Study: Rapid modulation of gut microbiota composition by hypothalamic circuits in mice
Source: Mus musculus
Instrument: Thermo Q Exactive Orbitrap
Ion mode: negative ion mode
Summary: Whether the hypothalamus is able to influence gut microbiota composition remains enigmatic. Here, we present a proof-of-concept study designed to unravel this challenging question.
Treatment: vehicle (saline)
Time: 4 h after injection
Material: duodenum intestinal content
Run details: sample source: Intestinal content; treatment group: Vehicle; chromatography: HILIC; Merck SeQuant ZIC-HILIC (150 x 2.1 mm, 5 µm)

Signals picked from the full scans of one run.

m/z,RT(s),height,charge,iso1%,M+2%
462.989,567,7.0e5,1,16,72
250.976,567,6.6e5,-,-,-
303.980,567,6.3e5,-,-,-
246.982,567,6.2e5,-,-,-
330.481,567,5.7e5,-,-,-
460.992,567,5.0e5,1,23,-
328.484,567,4.6e5,-,-,-
199.971,567,4.5e5,-,-,-
165.035,567,4.1e5,-,-,-
127.945,567,4.0e5,-,-,-
299.985,567,3.7e5,-,-,-
331.480,567,3.5e5,-,-,-
355.984,567,2.8e5,-,-,-
110.918,567,2.6e5,-,-,-
305.977,567,2.5e5,-,-,-
327.486,567,2.4e5,-,-,-
252.974,567,2.4e5,-,-,-
466.983,567,2.1e5,-,-,-
80.994,567,2.0e5,-,-,-
146.968,567,2.0e5,-,-,-
176.953,567,1.9e5,-,-,-
458.995,567,1.8e5,-,-,-
411.983,567,1.5e5,-,-,-
80.980,567,1.4e5,-,-,-
302.981,567,1.3e5,-,-,-
389.247,567,1.2e5,-,-,-
382.486,567,1.2e5,-,-,-
437.485,567,1.0e5,-,-,-
384.483,567,9.7e4,-,-,-
598.492,567,9.0e4,-,-,-
410.984,567,8.6e4,-,-,-
622.999,567,8.2e4,-,-,-
624.996,567,6.6e4,-,-,-
623.997,567,6.1e4,-,-,-
80.985,567,5.8e4,-,-,-
91.967,570,4.9e5,-,-,-
178.951,570,2.4e5,-,-,-
84.977,570,2.1e5,-,-,-
82.993,570,6.3e4,-,-,-
302.066,570,5.0e4,-,-,-
221.094,573,7.7e5,-,-,-
168.982,573,5.7e5,-,-,-
209.935,573,4.8e5,-,-,-
146.083,573,4.4e5,-,-,-
134.896,573,3.9e5,-,-,-
513.071,573,3.3e5,-,-,-
227.024,573,2.8e5,-,-,-
153.870,573,2.3e5,-,-,-
172.959,573,2.1e5,-,-,-
155.867,573,2.0e5,-,-,-
125.002,573,1.8e5,-,-,-
164.013,573,1.7e5,-,-,-
213.008,573,1.6e5,-,-,-
136.893,573,9.1e4,-,-,-
172.844,573,8.3e4,-,-,-
293.114,576,8.8e5,-,-,-
237.037,576,8.3e5,-,-,-
192.034,576,3.8e5,-,-,-
145.015,576,2.9e5,-,-,-
338.149,576,2.9e5,-,-,-
92.929,576,2.6e5,-,-,-
444.246,576,2.5e5,-,-,-
228.011,576,1.8e5,-,-,-
450.213,576,1.8e5,-,-,-
414.236,576,1.6e5,-,-,-
94.926,576,1.5e5,-,-,-
178.978,576,1.1e5,-,-,-
84.010,576,9.2e4,-,-,-
221.067,576,7.8e4,-,-,-
110.900,576,7.5e4,-,-,-
71.014,579,9.0e5,-,-,-
221.903,579,7.8e5,-,-,-
128.934,579,6.8e5,-,-,-
208.986,579,6.8e5,-,-,-
130.958,579,6.5e5,-,-,-
82.955,579,5.0e5,-,-,-
245.114,579,4.7e5,-,-,-
68.996,579,4.4e5,-,-,-
143.000,579,3.9e5,-,-,-
211.002,579,3.9e5,-,-,-
99.010,579,3.3e5,-,-,-
210.984,579,3.2e5,-,-,-
223.900,579,3.0e5,-,-,-
403.220,579,3.0e5,-,-,-
169.052,579,2.4e5,-,-,-
439.197,579,2.3e5,-,-,-
316.152,579,2.3e5,-,-,-
385.209,579,2.2e5,-,-,-
145.052,579,1.8e5,-,-,-
83.026,579,1.7e5,-,-,-
445.230,579,1.6e5,-,-,-
111.010,579,1.5e5,-,-,-
361.091,579,1.5e5,-,-,-
84.952,579,1.4e5,-,-,-
212.999,579,1.4e5,-,-,-
512.268,579,1.2e5,-,-,-
344.183,579,1.2e5,-,-,-
233.042,579,1.1e5,-,-,-
328.994,579,1.0e5,-,-,-
202.953,579,1.0e5,-,-,-
453.213,579,9.8e4,-,-,-
96.010,579,9.8e4,-,-,-
170.872,579,9.5e4,-,-,-
163.062,579,9.0e4,-,-,-
96.971,579,8.8e4,-,-,-
472.241,579,8.5e4,-,-,-
494.238,579,8.1e4,-,-,-
222.903,579,6.3e4,-,-,-
156.003,579,6.1e4,-,-,-
121.006,579,5.8e4,-,-,-
134.001,579,5.7e4,-,-,-
165.057,579,3.6e4,-,-,-
166.834,583,1.0e6,-,-,-
132.869,583,9.7e5,-,-,-
244.130,583,8.6e5,-,-,-
379.175,583,8.3e5,-,-,-
258.146,583,7.8e5,-,-,-
231.135,583,6.8e5,-,-,-
343.199,583,6.4e5,-,-,-
133.011,583,6.3e5,-,-,-
132.993,583,2.9e5,-,-,-
294.123,583,2.5e5,-,-,-
191.021,583,2.2e5,-,-,-
273.020,583,1.9e5,-,-,-
144.031,583,1.4e5,-,-,-
138.021,583,1.2e5,-,-,-
159.031,583,8.8e4,-,-,-
160.853,583,8.8e4,-,-,-
182.979,583,8.0e4,-,-,-
309.047,583,7.9e4,-,-,-
159.067,583,7.0e4,-,-,-
88.005,583,6.6e4,-,-,-
458.262,583,6.5e4,-,-,-
187.862,586,8.9e5,-,-,-
161.844,586,7.8e5,-,-,-
201.803,586,7.0e5,-,-,-
253.096,586,6.8e5,-,-,-
275.054,586,6.6e5,-,-,-
189.859,586,6.0e5,-,-,-
287.080,586,5.7e5,-,-,-
133.010,586,5.6e5,-,-,-
134.866,586,5.2e5,-,-,-
90.981,586,2.8e5,-,-,-
277.051,586,2.5e5,-,-,-
330.167,586,2.3e5,-,-,-
256.822,586,2.3e5,-,-,-
219.846,586,2.2e5,-,-,-
258.819,586,2.0e5,-,-,-
545.292,586,1.9e5,-,-,-
368.160,586,1.7e5,-,-,-
207.837,586,1.7e5,-,-,-
203.937,586,1.6e5,-,-,-
135.972,586,1.5e5,-,-,-
221.843,586,1.3e5,-,-,-
253.827,586,1.3e5,-,-,-
136.034,586,1.2e5,-,-,-
261.813,586,1.2e5,-,-,-
435.191,586,1.1e5,-,-,-
182.996,586,1.1e5,-,-,-
125.874,586,9.4e4,-,-,-
166.010,586,5.7e4,-,-,-
278.115,589,6.3e5,-,-,-
86.000,589,4.3e5,-,-,-
245.013,589,4.2e5,-,-,-
219.081,589,3.4e5,-,-,-
200.956,589,3.2e5,-,-,-
136.864,589,2.9e5,-,-,-
230.998,589,1.4e5,-,-,-
496.199,589,1.2e5,-,-,-
415.220,589,1.1e5,-,-,-
341.183,589,9.3e4,-,-,-
180.901,589,7.9e4,-,-,-
250.039,589,7.0e4,-,-,-
80.982,589,6.0e4,-,-,-
133.004,589,5.6e4,-,-,-
119.036,592,8.9e5,-,-,-
288.156,592,7.6e5,-,-,-
113.026,592,6.0e5,-,-,-
143.036,592,5.9e5,-,-,-
212.024,592,5.8e5,-,-,-
259.130,592,5.3e5,-,-,-
87.009,592,4.1e5,-,-,-
359.194,592,2.0e5,-,-,-
263.017,592,1.9e5,-,-,-
405.180,592,1.6e5,-,-,-
66.010,592,1.6e5,-,-,-
256.986,592,1.5e5,-,-,-
133.024,592,1.4e5,-,-,-
387.188,592,1.2e5,-,-,-
88.989,592,1.1e5,-,-,-
85.030,592,1.1e5,-,-,-
502.251,592,9.6e4,-,-,-
145.063,592,7.1e4,-,-,-
131.073,592,6.6e4,-,-,-
189.041,592,5.4e4,-,-,-
100.005,592,4.4e4,-,-,-
171.009,592,4.3e4,-,-,-
118.006,592,4.0e4,-,-,-
111.021,596,9.8e5,-,-,-
401.205,596,3.2e5,-,-,-
